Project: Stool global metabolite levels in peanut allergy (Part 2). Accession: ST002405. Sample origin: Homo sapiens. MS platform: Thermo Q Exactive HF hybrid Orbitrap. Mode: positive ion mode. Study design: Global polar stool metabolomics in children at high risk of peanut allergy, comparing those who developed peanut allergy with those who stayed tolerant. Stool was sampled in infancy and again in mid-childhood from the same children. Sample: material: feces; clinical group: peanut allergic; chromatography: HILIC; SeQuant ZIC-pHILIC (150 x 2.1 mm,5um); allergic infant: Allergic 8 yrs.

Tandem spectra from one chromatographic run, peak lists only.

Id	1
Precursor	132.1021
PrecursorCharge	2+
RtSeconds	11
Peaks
69.071; 7.9
86.097; 100.0
132.102; 10.1
$$$$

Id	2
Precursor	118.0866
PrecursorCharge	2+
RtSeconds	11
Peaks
55.055; 25.4
56.050; 8.8
59.050; 2.4
72.082; 100.0
77.943; 2.3
79.209; 2.1
83.050; 2.2
86.362; 2.6
100.076; 8.7
101.060; 19.1
118.087; 13.5
$$$$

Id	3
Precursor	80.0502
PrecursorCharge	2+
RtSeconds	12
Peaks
53.039; 1.2
80.050; 100.0
$$$$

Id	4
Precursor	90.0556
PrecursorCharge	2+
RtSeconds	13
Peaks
55.055; 2.6
70.066; 8.1
72.082; 100.0
73.085; 5.2
90.056; 4.4
$$$$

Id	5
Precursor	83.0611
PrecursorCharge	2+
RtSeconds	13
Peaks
54.124; 4.3
72.637; 3.9
75.758; 3.6
79.002; 5.1
79.084; 4.0
79.090; 5.8
83.061; 100.0
86.343; 3.7
86.437; 4.1
86.443; 4.9
90.507; 3.8
94.757; 3.8
94.872; 3.7
99.561; 3.9
$$$$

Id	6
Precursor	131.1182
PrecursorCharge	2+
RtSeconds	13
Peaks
72.045; 11.8
72.082; 56.4
75.682; 3.1
78.857; 3.1
78.863; 3.3
78.989; 3.3
79.012; 3.3
86.097; 10.2
86.362; 3.6
88.076; 3.7
107.876; 3.9
114.092; 100.0
131.118; 81.6
134.042; 3.2
$$$$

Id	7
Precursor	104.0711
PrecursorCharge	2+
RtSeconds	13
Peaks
54.123; 4.9
54.126; 4.8
58.066; 59.7
69.034; 19.9
75.629; 4.8
77.936; 4.9
78.689; 4.1
82.440; 4.9
82.694; 4.2
86.061; 29.9
87.045; 100.0
99.452; 4.4
104.071; 31.0
107.872; 4.8
$$$$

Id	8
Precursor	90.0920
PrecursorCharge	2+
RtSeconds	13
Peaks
70.066; 8.8
70.349; 2.0
72.082; 100.0
73.085; 9.0
73.285; 2.0
79.695; 3.0
79.764; 2.1
79.800; 2.7
83.386; 2.3
87.182; 2.3
87.219; 2.7
90.092; 68.4
100.455; 2.1
107.876; 2.3
$$$$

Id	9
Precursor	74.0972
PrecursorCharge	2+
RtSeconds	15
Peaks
56.050; 14.4
57.034; 6.7
58.932; 0.8
67.067; 1.0
74.097; 100.0
76.030; 0.8
76.104; 1.0
76.433; 1.0
79.166; 1.0
79.412; 1.1
79.834; 1.1
86.356; 1.2
86.923; 1.4
$$$$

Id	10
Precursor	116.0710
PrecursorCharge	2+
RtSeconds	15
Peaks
70.066; 100.0
116.071; 34.2
$$$$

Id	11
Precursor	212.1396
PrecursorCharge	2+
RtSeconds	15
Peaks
58.066; 7.0
70.066; 19.6
72.082; 3.7
75.729; 2.5
78.994; 2.5
86.406; 2.4
90.092; 2.8
96.213; 2.5
98.061; 12.6
123.012; 3.0
125.071; 8.6
167.118; 3.3
195.113; 100.0
212.140; 40.7
$$$$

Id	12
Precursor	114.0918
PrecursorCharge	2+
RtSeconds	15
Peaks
69.071; 4.0
72.045; 0.9
72.082; 1.0
79.055; 7.4
79.118; 1.1
79.172; 0.9
82.672; 1.1
82.729; 1.0
86.475; 1.1
86.531; 1.1
94.902; 0.9
96.081; 4.7
97.066; 1.3
114.092; 100.0
$$$$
